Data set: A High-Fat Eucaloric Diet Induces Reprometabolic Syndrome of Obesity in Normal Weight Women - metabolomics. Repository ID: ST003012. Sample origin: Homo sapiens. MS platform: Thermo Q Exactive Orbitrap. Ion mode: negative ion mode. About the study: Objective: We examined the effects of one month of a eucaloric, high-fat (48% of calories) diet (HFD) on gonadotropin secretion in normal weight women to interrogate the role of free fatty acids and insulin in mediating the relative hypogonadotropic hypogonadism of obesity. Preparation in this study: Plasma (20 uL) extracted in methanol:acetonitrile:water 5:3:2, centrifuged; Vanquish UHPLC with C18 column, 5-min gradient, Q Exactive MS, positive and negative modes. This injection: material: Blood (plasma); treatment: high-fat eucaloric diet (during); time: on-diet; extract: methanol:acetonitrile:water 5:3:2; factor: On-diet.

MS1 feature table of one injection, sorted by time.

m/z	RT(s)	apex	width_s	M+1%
226.109	175	2.1e5	3	-
257.116	175	1.8e5	5	-
268.132	175	1.6e5	5	-
163.098	175	1.4e5	4	-
319.143	175	1.3e5	7	-
267.100	175	1.3e5	2	-
290.116	175	1.3e5	4	-
201.097	175	1.2e5	2	-
281.127	175	1.2e5	3	-
145.059	175	1.2e5	7	-
190.062	175	1.2e5	36	-
144.043	175	1.1e5	7	-
296.127	175	1.1e5	8	-
236.094	175	1.1e5	5	-
235.074	175	1.1e5	5	-
137.939	175	1.1e5	42	-
294.111	175	9.5e4	3	-
535.353	175	9.3e4	5	-
253.104	175	8.7e4	5	-
189.041	175	8.5e4	5	-
192.088	175	8.4e4	4	-
178.081	175	7.8e4	4	-
389.330	176	1.9e5	10	-
139.050	176	1.7e5	49	-
112.998	176	1.5e5	6	-
134.046	176	1.5e5	11	-
141.019	176	1.3e5	10	-
123.038	176	1.1e5	8	-
145.038	176	8.0e4	3	-
206.068	176	9.4e4	2	-
147.055	176	7.5e4	3	-
119.035	177	3.8e5	8	-
84.008	177	2.9e5	27	-
293.127	177	2.0e5	3	-
411.348	177	1.3e5	2	-
269.116	177	1.3e5	13	-
292.132	177	1.2e5	14	-
185.027	177	8.9e4	37	-
239.068	177	7.7e4	2	-
139.061	177	7.2e4	4	-
135.944	177	2.5e5	46	-
158.975	177	1.8e5	35	-
65.059	177	1.6e5	2	-
230.068	177	1.3e5	27	-
162.041	177	1.0e5	13	-
124.998	177	8.4e4	3	-
141.029	177	9.5e4	2	-
447.349	178	4.2e5	9	-
323.221	178	3.7e5	3	-
533.455	178	3.5e5	2	-
65.060	178	3.5e5	1	-
776.561	178	3.4e5	23	-
729.626	178	3.1e5	2	-
730.629	178	2.5e5	2	-
807.604	178	2.4e5	3	49
716.525	178	2.0e5	32	-
495.318	178	1.7e5	3	-
663.507	178	1.5e5	2	-
613.560	178	1.3e5	7	-
417.341	178	3.3e5	28	30
315.254	178	2.3e5	2	-
320.271	178	1.1e5	1	-
752.556	178	9.1e4	29	-
299.259	178	8.3e4	4	-
216.089	178	4.2e5	23	-
224.094	178	3.2e5	10	-
193.072	178	2.0e5	4	-
93.044	178	1.9e5	8	-
154.061	178	1.7e5	10	-
217.084	178	1.6e5	14	-
263.105	178	1.3e5	51	-
265.121	178	1.2e5	10	-
84.021	178	1.1e5	58	-
353.282	178	1.0e5	2	-
207.088	178	1.0e5	5	-
185.070	178	9.2e4	5	-
119.035	179	4.1e5	2	-
94.040	179	3.4e5	10	-
164.082	179	2.4e5	17	-
230.105	179	2.1e5	14	-
123.066	179	2.0e5	11	-
108.046	179	1.3e5	8	-
133.943	179	1.2e5	19	-
246.100	179	1.1e5	44	-
240.089	179	1.1e5	6	-
284.127	179	1.1e5	8	-
253.096	179	1.0e5	3	-
116.034	179	9.5e4	41	-
106.046	179	8.7e4	4	-
256.132	179	8.5e4	5	-
163.098	179	7.4e4	5	-
326.188	179	2.5e5	35	-
573.453	179	1.7e5	3	-
179.093	179	1.1e5	12	-
180.033	179	3.1e5	33	-
279.233	179	7.8e4	4	-
265.148	180	3.6e5	30	-
176.093	180	3.1e5	11	-
67.950	180	3.0e5	1	-
242.116	180	2.2e5	17	-
585.489	180	2.1e5	2	-
70.312	180	1.9e5	2	-
194.049	180	1.9e5	10	-
199.081	180	1.7e5	7	-
231.100	180	1.7e5	16	-
473.364	180	1.7e5	3	-
270.111	180	1.6e5	14	-
245.116	180	1.1e5	7	-
203.068	180	9.7e4	2	-
306.122	180	8.7e4	2	-
262.085	180	8.3e4	3	-
139.061	180	8.2e4	5	-
112.039	180	8.1e4	8	-
297.153	180	4.2e5	37	19
755.642	180	3.9e5	2	71
157.122	180	2.7e5	3	-
833.620	180	2.7e5	2	-
766.539	180	1.8e5	6	-
521.334	180	1.6e5	2	-
689.522	180	1.5e5	2	-
313.079	180	1.3e5	4	-
517.390	180	1.3e5	7	-
861.550	180	1.3e5	15	-
728.552	180	1.2e5	32	-
375.269	180	1.2e5	12	-
309.175	180	9.1e4	4	-
379.297	180	9.1e4	2	-
119.035	180	4.1e5	2	-
242.176	180	3.1e5	2	-
84.019	180	1.5e5	10	-
151.070	180	9.3e4	10	-
421.167	180	7.5e4	2	-
162.086	180	7.4e4	5	-
765.557	181	9.0e4	8	-
465.359	181	8.6e4	3	-
153.030	181	7.5e4	6	-
727.549	181	4.1e5	35	-
449.364	181	2.8e5	4	-
473.385	181	2.2e5	21	-
362.286	181	2.2e5	12	-
743.544	181	2.1e5	23	-
591.464	181	1.4e5	5	-
389.276	181	1.2e5	11	-
793.581	181	8.5e4	10	-
156.031	181	1.0e5	8	-
828.568	181	6.3e4	2	-
190.109	182	1.0e5	3	-
145.015	182	9.0e4	6	-
521.388	182	9.5e4	7	-
137.082	182	7.8e4	3	-
375.274	182	7.3e4	3	-
535.352	182	7.0e4	4	-
786.673	182	6.0e4	7	-
291.200	183	5.2e4	3	-
106.043	183	4.3e5	6	-
389.289	183	1.4e5	4	-
817.581	183	9.5e4	4	-
267.233	183	8.5e4	2	-
277.096	183	7.8e4	5	-
509.362	183	7.6e4	8	-
122.032	183	6.9e4	5	-
819.595	183	6.8e4	3	-
114.948	183	6.4e4	9	-
168.077	183	5.6e4	3	-
119.035	183	4.2e5	4	-
131.009	183	2.3e5	4	-
116.893	183	1.1e5	26	-
240.089	183	1.1e5	6	-
672.353	183	9.6e4	21	-
365.219	183	9.3e4	15	-
224.069	183	7.2e4	5	-
121.998	183	7.1e4	6	-
804.576	183	7.0e4	9	-
580.361	184	9.7e4	25	-
141.029	184	8.8e4	5	-
160.087	184	7.6e4	4	-
451.325	184	1.6e5	11	-
851.564	184	9.5e4	8	-
766.540	184	6.5e4	4	-
612.386	185	2.1e5	29	-
613.560	185	1.2e5	18	-
293.180	185	1.1e5	16	-
517.390	185	1.0e5	3	-
780.575	185	1.0e5	12	-
802.562	185	9.6e4	15	-
256.846	185	8.4e4	2	-
160.937	185	7.3e4	5	-
344.138	185	7.0e4	4	-
159.942	185	6.5e4	3	-
493.391	185	1.9e5	3	-
167.020	185	9.7e4	4	-
94.979	185	9.6e4	20	-
128.009	185	8.6e4	5	-
115.075	185	7.4e4	13	-
160.070	186	2.4e5	4	-
867.595	186	1.0e5	18	-
284.127	186	1.0e5	3	-
303.112	186	9.3e4	2	-
139.061	186	8.6e4	8	-
262.085	186	8.4e4	5	-
